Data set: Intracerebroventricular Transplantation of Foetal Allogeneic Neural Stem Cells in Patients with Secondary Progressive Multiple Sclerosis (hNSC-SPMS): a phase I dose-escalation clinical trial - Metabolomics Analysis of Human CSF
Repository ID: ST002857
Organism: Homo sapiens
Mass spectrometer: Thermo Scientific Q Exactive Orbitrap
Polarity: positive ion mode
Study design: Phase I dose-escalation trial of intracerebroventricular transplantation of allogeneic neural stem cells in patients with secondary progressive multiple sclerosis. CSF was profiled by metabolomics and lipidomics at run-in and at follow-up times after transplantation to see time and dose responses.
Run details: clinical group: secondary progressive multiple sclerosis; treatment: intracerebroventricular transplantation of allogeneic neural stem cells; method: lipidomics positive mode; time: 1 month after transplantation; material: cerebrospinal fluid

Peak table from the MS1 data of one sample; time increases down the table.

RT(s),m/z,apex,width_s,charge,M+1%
137,545.0801,1.9e5,9,1,43
137,228.1956,1.4e5,11,-,-
137,709.1447,1.3e5,10,-,-
137,515.1022,1.3e5,5,-,-
137,710.1447,1.1e5,5,-,-
137,163.0602,1.1e5,7,-,-
137,321.3153,6.0e4,6,-,-
138,688.1601,2.0e5,7,1,58
139,561.0976,2.1e5,6,1,51
139,491.1250,1.5e5,6,-,-
139,627.1605,1.4e5,6,-,-
139,488.1438,1.3e5,6,-,-
139,589.0985,1.1e5,5,-,-
139,433.0837,1.1e5,10,-,-
141,401.0752,2.6e5,10,1,30
141,326.9646,2.4e5,7,-,-
141,523.0681,2.2e5,5,-,-
141,947.2347,2.0e5,5,-,-
141,567.1177,1.7e5,5,-,-
141,382.0436,1.7e5,7,1,34
141,475.1850,1.6e5,9,-,-
141,344.9762,1.6e5,6,-,-
141,949.2333,1.4e5,5,-,-
141,695.0935,1.4e5,9,1,45
141,419.0850,1.3e5,7,-,-
141,433.0651,1.2e5,7,-,-
141,433.0469,1.2e5,6,-,-
141,415.3409,8.7e4,6,-,-
141,343.0140,8.3e4,10,-,-
141,361.0070,7.8e4,9,-,-
141,597.1137,7.6e4,19,-,-
141,655.1027,7.4e4,10,-,-
141,341.3051,6.6e4,15,-,-
141,139.9876,6.1e4,10,-,-
141,363.2529,5.3e4,9,-,-
141,250.1774,3.6e4,9,-,-
142,269.2472,4.9e4,37,-,-
142,416.2147,3.6e4,28,-,-
143,243.0709,2.1e5,7,-,-
143,392.1086,8.4e4,12,-,-
143,187.1442,4.2e4,76,-,-
144,684.2563,7.3e4,9,-,-
144,273.1672,3.4e4,54,-,-
146,718.2078,6.1e4,6,-,-
147,310.3102,1.5e5,10,1,24
147,381.2972,1.2e5,8,-,-
147,780.2069,1.1e5,5,-,-
147,820.2386,7.1e4,5,-,-
147,420.3320,3.4e4,75,-,-
148,779.2113,1.0e5,5,-,-
148,619.0970,6.3e4,6,-,-
148,247.1665,3.3e4,69,-,-
149,596.2229,2.2e5,6,1,44
149,589.1209,1.5e5,5,-,-
149,655.1677,6.2e4,5,-,-
149,583.2060,5.6e4,10,-,-
149,618.1367,5.0e4,6,-,-
149,584.2052,4.4e4,5,-,-
149,227.1060,3.8e4,55,-,-
149,438.3790,3.7e4,106,-,-
149,337.0749,3.0e4,38,-,-
149,185.1286,2.9e4,79,-,-
151,563.0742,2.5e5,6,1,47
151,673.1957,2.2e5,5,-,-
151,579.1051,2.2e5,9,-,-
151,716.2279,1.6e5,8,-,-
151,447.3464,1.4e5,10,-,-
151,651.1016,1.2e5,5,-,-
151,717.2288,1.2e5,5,1,61
151,579.1959,1.1e5,6,1,51
151,581.1024,8.1e4,9,-,-
151,700.2512,6.9e4,8,-,-
151,563.1643,5.3e4,6,-,-
151,399.3466,3.1e4,34,-,-
151,277.1756,2.9e4,15,-,-
151,169.1336,2.5e4,55,-,-
151,155.1179,2.5e4,38,-,-
152,613.1458,2.6e5,5,-,-
152,475.0031,2.2e5,8,1,46
152,429.2399,1.9e5,10,1,30
152,436.3420,1.6e5,9,1,29
152,850.2495,1.3e5,5,1,72
152,491.0346,1.0e5,6,-,-
152,507.0661,1.0e5,8,-,-
152,251.1276,9.2e4,12,-,-
152,261.1483,8.2e4,9,-,-
152,492.4045,7.5e4,9,-,-
152,803.5420,7.1e4,6,1,63
152,891.2771,7.0e4,5,1,86
152,454.2924,5.6e4,5,-,-
152,464.3731,5.5e4,11,-,-
152,695.1375,4.9e4,8,-,-
152,495.2693,4.6e4,12,-,-
152,840.1554,4.4e4,6,-,-
152,168.1020,4.0e4,82,-,-
152,190.0498,3.9e4,6,-,-
152,482.4053,3.6e4,144,-,-
153,723.1419,2.6e5,8,1,72
153,730.2443,2.1e5,6,1,62
153,685.1861,1.6e5,8,-,-
153,686.1860,1.3e5,8,-,-
153,687.1841,1.0e5,6,-,-
153,651.1446,5.8e4,6,-,-
153,412.0934,3.8e4,30,-,-
155,259.1902,6.6e4,9,-,-
155,329.0068,5.7e4,30,-,-
156,521.1173,4.4e4,8,-,-
156,344.9849,2.8e4,32,-,-
157,688.1601,2.0e5,9,1,67
157,508.1903,5.8e4,12,-,-
157,332.1194,3.0e4,29,-,-
158,632.1921,1.2e5,30,-,-
158,312.3260,5.1e4,12,-,-
158,154.0975,2.6e4,69,-,-
158,496.4207,1.6e4,23,-,-
160,360.3236,2.0e5,9,1,25
160,321.3153,8.9e4,9,-,-
160,669.1545,7.5e4,7,1,60
160,647.1655,6.7e4,7,-,-
160,396.3948,4.3e4,12,-,-
160,282.2792,3.2e4,140,-,-
160,256.1842,2.8e4,42,-,-
160,389.0154,2.5e4,33,-,-
160,671.2443,2.5e4,14,-,-
160,133.1418,2.2e4,46,-,-
160,208.1333,2.1e4,8,-,-
160,512.4159,1.7e4,18,-,-
161,781.1889,9.7e4,7,1,76
161,780.1899,6.9e4,9,-,-
161,262.9817,5.3e4,52,-,-
161,368.4250,4.6e4,14,-,-
162,419.3155,1.4e5,12,1,31
162,477.3686,2.9e4,9,-,-
162,468.3897,1.9e4,44,-,-
162,302.0578,1.7e4,10,-,-
162,285.2423,1.5e4,10,-,-
164,441.2971,2.8e4,8,-,-
164,261.1307,2.3e4,55,-,-
164,184.1333,1.7e4,14,-,-
165,172.0969,1.6e4,14,-,-
166,366.3732,1.2e5,13,1,25
166,433.3314,4.4e4,10,-,-
166,745.1534,2.6e4,9,-,-
166,519.3436,2.6e4,37,-,-
166,746.1526,2.2e4,9,-,-
166,614.1642,1.9e4,18,-,-
166,181.0715,1.7e4,9,-,-
168,757.2554,1.2e5,7,1,70
168,473.2648,6.0e4,58,-,-
168,803.2064,3.5e4,8,-,-
168,445.2336,1.5e4,9,-,-
169,891.2773,1.9e5,5,1,76
169,716.2290,1.7e5,7,1,72
169,851.2515,1.1e5,5,1,78
169,850.2506,1.1e5,7,-,-
169,914.1962,2.9e4,5,-,-
170,447.3469,1.7e5,10,1,31
170,505.4001,5.9e4,9,1,28
170,340.3577,3.3e4,8,-,-
170,912.1966,3.3e4,10,-,-
171,469.3288,3.0e4,8,-,-
173,687.1827,3.0e4,10,-,-
173,425.3628,2.9e4,12,-,-
173,399.2278,1.6e4,7,-,-
174,461.3623,2.4e4,8,-,-
174,156.1020,2.2e4,38,-,-
175,721.5069,2.5e5,7,1,46
175,663.4537,2.0e5,8,1,45
175,750.5583,6.9e4,8,-,-
175,179.0765,5.7e4,57,-,-
175,284.0466,2.4e4,30,-,-
175,205.1172,2.4e4,27,-,-
175,462.1470,1.6e4,8,-,-
177,512.5041,3.8e4,7,-,-
177,195.0542,3.0e4,47,-,-
177,186.1489,1.9e4,38,-,-
178,206.0276,3.5e4,27,-,-
178,459.2855,2.0e4,34,-,-
178,285.2425,1.8e4,18,-,-
178,507.2857,1.5e4,16,-,-
179,221.1235,2.6e5,71,-,-
179,221.0872,5.5e4,51,-,-
179,201.0973,5.0e4,46,-,-
179,185.0858,4.5e4,65,-,-
179,394.3461,4.4e4,7,-,-
181,241.0857,1.3e5,95,-,-
181,223.1211,3.7e4,65,-,-
181,300.0243,2.6e4,29,-,-
181,242.1238,2.2e4,33,-,-
181,227.0563,2.0e4,31,-,-
181,206.1137,1.9e4,20,-,-
181,341.0014,1.8e4,12,-,-
182,326.0937,1.1e5,34,-,-
182,362.1042,3.1e4,39,-,-
182,319.0917,2.8e4,29,-,-
182,348.1235,2.0e4,25,-,-
182,202.0561,1.8e4,13,-,-
182,531.2726,1.7e4,12,-,-
182,187.0829,1.6e4,10,-,-
182,156.0333,1.5e4,9,-,-
183,199.0013,1.1e5,63,-,-
183,265.1681,1.1e5,46,-,-
183,263.1342,8.4e4,56,-,-
183,760.5848,8.2e4,7,-,-
183,342.0713,8.0e4,35,-,-
183,301.0448,6.7e4,35,-,-
183,142.0350,6.1e4,50,-,-
183,383.0475,4.1e4,51,-,-
183,202.1290,3.3e4,40,-,-
183,325.0231,3.0e4,53,-,-
183,198.9891,2.4e4,44,-,-
183,201.1085,2.3e4,43,-,-
183,186.0857,2.2e4,33,-,-
183,183.0481,2.0e4,12,-,-
183,474.2684,1.4e4,8,-,-
185,264.1722,1.3e5,47,1,17
185,303.0777,9.2e4,35,1,30
185,319.0554,7.5e4,38,-,-
185,367.0702,7.2e4,54,1,39
185,139.9880,4.4e4,63,-,-
185,322.9901,3.9e4,33,-,-
185,199.0756,3.5e4,50,-,-
185,328.0908,2.7e4,31,-,-
185,183.0117,2.3e4,39,-,-
185,282.0136,2.1e4,29,-,-
185,162.0666,2.1e4,27,-,-
186,361.1022,1.5e5,37,-,-
186,158.0490,5.0e4,47,-,-
186,140.9858,4.2e4,83,-,-
186,260.0808,3.6e4,46,-,-
186,279.1118,3.3e4,44,-,-
186,327.0952,3.1e4,38,-,-
186,180.9785,2.9e4,43,-,-
186,160.0168,2.9e4,60,-,-
186,285.0665,2.8e4,33,-,-
186,228.0828,2.4e4,29,-,-
186,163.0635,2.3e4,40,-,-
186,226.1094,2.1e4,33,-,-
186,246.1439,2.0e4,21,-,-
187,218.1066,9.3e4,53,-,-
187,241.0360,6.7e4,38,-,-
187,261.1550,5.0e4,42,-,-
187,218.0324,4.9e4,51,-,-
187,200.9967,4.5e4,79,-,-
187,266.1449,2.5e4,51,-,-
187,161.0408,2.4e4,42,-,-
187,377.0798,2.3e4,26,-,-
187,317.0222,2.2e4,25,-,-
187,217.0750,2.0e4,22,-,-
187,347.0960,1.9e4,16,-,-
187,181.0717,1.6e4,8,-,-
188,177.0435,1.5e5,48,-,-
188,263.1453,1.1e5,47,-,-
188,184.0569,4.3e4,40,-,-
188,222.0051,2.8e4,47,-,-
188,321.0801,2.6e4,37,-,-
190,199.9991,1.7e5,101,-,-
190,204.1139,1.3e5,47,-,-
190,219.0302,1.2e5,52,-,-
190,158.0127,8.0e4,61,-,-
190,347.1215,7.7e4,37,-,-
190,177.0799,5.9e4,47,-,-
190,260.1535,5.9e4,50,-,-
190,216.0909,4.1e4,51,-,-
190,241.1228,4.0e4,46,-,-
190,303.1140,3.9e4,30,-,-
190,222.1241,3.2e4,56,-,-
190,221.1599,3.0e4,44,-,-
190,158.9725,2.8e4,51,-,-
190,181.0146,2.5e4,52,-,-
190,240.9865,2.4e4,27,-,-
190,614.5723,2.3e4,5,-,-
190,141.9835,2.3e4,55,-,-
190,179.0478,2.1e4,48,-,-
190,568.5664,2.0e4,5,-,-
191,750.5584,1.3e5,8,1,51
191,345.0996,7.1e4,38,-,-
191,680.4805,6.8e4,10,1,50
191,237.1010,5.9e4,59,-,-
191,764.5740,4.9e4,8,1,65
191,303.0525,2.6e4,35,-,-
191,205.0671,2.3e4,39,-,-
191,361.0775,2.0e4,35,-,-
191,144.1020,1.7e4,39,-,-
192,512.5041,7.3e4,8,-,-
192,201.0630,4.8e4,40,-,-
192,176.9831,3.3e4,52,-,-
194,279.1481,1.7e5,44,-,-
194,550.6289,1.3e5,9,1,44
194,235.1219,5.7e4,50,-,-
194,247.1140,5.5e4,42,-,-
194,219.0654,4.7e4,46,-,-
194,277.1688,3.3e4,52,-,-
194,244.1146,3.2e4,40,-,-
194,258.9977,2.5e4,27,-,-
194,187.0565,2.2e4,23,-,-
194,153.1023,2.2e4,63,-,-
194,155.1180,1.7e4,22,-,-
195,203.0879,1.8e5,46,-,-
195,218.0701,1.1e5,59,-,-
195,237.1375,6.2e4,48,-,-
195,279.1844,3.6e4,51,-,-
195,244.0607,2.9e4,42,-,-
195,607.5661,2.6e4,5,-,-
195,203.0340,2.5e4,37,-,-
195,522.1373,2.0e4,18,-,-
195,237.0647,2.0e4,34,-,-
195,348.0988,2.0e4,27,-,-
195,277.0083,1.9e4,22,-,-
196,175.0643,7.5e4,48,-,-
196,1021.3047,4.8e4,5,-,-
196,205.0857,4.2e4,57,-,-
196,551.5035,3.8e4,5,-,-
196,199.0392,3.7e4,51,-,-
196,279.1231,2.9e4,38,-,-
196,346.1010,2.7e4,33,-,-
196,222.0924,2.4e4,39,-,-
196,220.0277,2.4e4,26,-,-
196,221.1346,2.2e4,35,-,-
196,176.0232,2.1e4,47,-,-
196,259.0967,2.0e4,33,-,-
198,160.0456,4.0e4,47,-,-
198,263.0916,3.7e4,40,-,-
198,258.1380,2.6e4,44,-,-
199,540.5354,8.0e4,8,-,-
199,1096.3245,7.2e4,5,1,90
200,239.1260,3.9e4,46,-,-
200,217.1112,3.3e4,48,-,-
200,460.1889,3.1e4,44,-,-
200,198.0802,2.1e4,26,-,-
200,178.0500,2.1e4,38,-,-
201,1170.3434,8.4e4,4,1,88
201,614.5721,6.7e4,7,-,-
201,579.5350,6.6e4,8,-,-
201,1169.3427,6.6e4,4,-,-
201,475.1644,3.4e4,42,-,-
203,568.5665,4.7e4,8,-,-
203,601.4869,3.4e4,23,-,-
203,265.1433,2.8e4,67,-,-
203,906.2593,2.3e4,5,-,-
203,280.1513,2.1e4,42,-,-
203,255.1032,2.0e4,29,-,-
204,1244.3617,6.8e4,5,-,-
204,656.5824,4.5e4,5,-,-
204,341.3052,3.7e4,38,-,-
205,423.2141,9.6e4,99,-,-
205,980.2778,6.6e4,8,1,86
205,607.5658,6.1e4,7,-,-
205,642.6032,5.6e4,8,-,-
205,1318.3811,5.0e4,14,-,-
205,1022.3050,4.1e4,5,1,83
205,1320.3805,4.1e4,5,-,-
205,471.2143,3.9e4,74,-,-
205,202.0676,1.8e4,21,-,-
205,238.1053,1.6e4,13,-,-
205,144.1020,1.6e4,80,-,-
207,647.4587,7.4e4,8,-,-
207,363.1566,4.9e4,57,-,-
207,738.5912,3.5e4,14,1,53
207,457.1365,2.6e4,35,-,-
207,710.9615,2.4e4,9,-,-
207,381.2975,1.9e4,35,-,-
208,1055.2978,1.2e5,8,1,96
208,1054.2969,1.1e5,8,-,-
208,684.6134,3.9e4,5,-,-
208,221.0446,1.8e4,9,-,-
209,1128.3157,1.5e5,8,1,109
209,203.0627,3.3e4,44,-,-
209,424.2174,3.0e4,81,-,-
209,266.1198,2.4e4,39,-,-
209,665.5690,2.0e4,13,-,-
209,372.3190,1.7e4,7,-,-
211,660.6139,1.2e5,17,1,52
211,1245.3601,7.0e4,7,-,-
211,1243.3605,5.4e4,7,-,-
211,239.0757,3.6e4,34,-,-
212,1202.3346,1.4e5,8,1,106
212,1319.3787,4.9e4,9,-,-
212,685.6363,2.9e4,14,-,-
213,1276.3537,1.0e5,9,1,116
215,1351.3736,9.8e4,8,1,106
215,1350.3725,7.0e4,8,-,-
215,727.6813,6.7e4,21,1,55
215,699.6497,2.2e4,13,-,-
215,657.6043,2.1e4,7,-,-
215,613.1648,1.9e4,48,-,-
216,768.7077,5.8e4,7,-,-
216,1424.3905,5.1e4,7,1,132
216,674.6294,4.3e4,16,1,52
216,279.2318,1.8e4,31,-,-
217,448.9785,1.1e5,34,-,-
217,300.9463,1.0e5,27,-,-
217,530.9817,1.0e5,29,-,-
217,433.0046,9.4e4,33,-,-
217,202.9693,8.1e4,31,-,-
217,546.9557,7.9e4,47,-,-
217,515.0078,7.5e4,37,-,-
217,782.7227,5.2e4,7,-,-
217,218.9433,4.8e4,34,-,-
217,366.9755,4.2e4,46,-,-
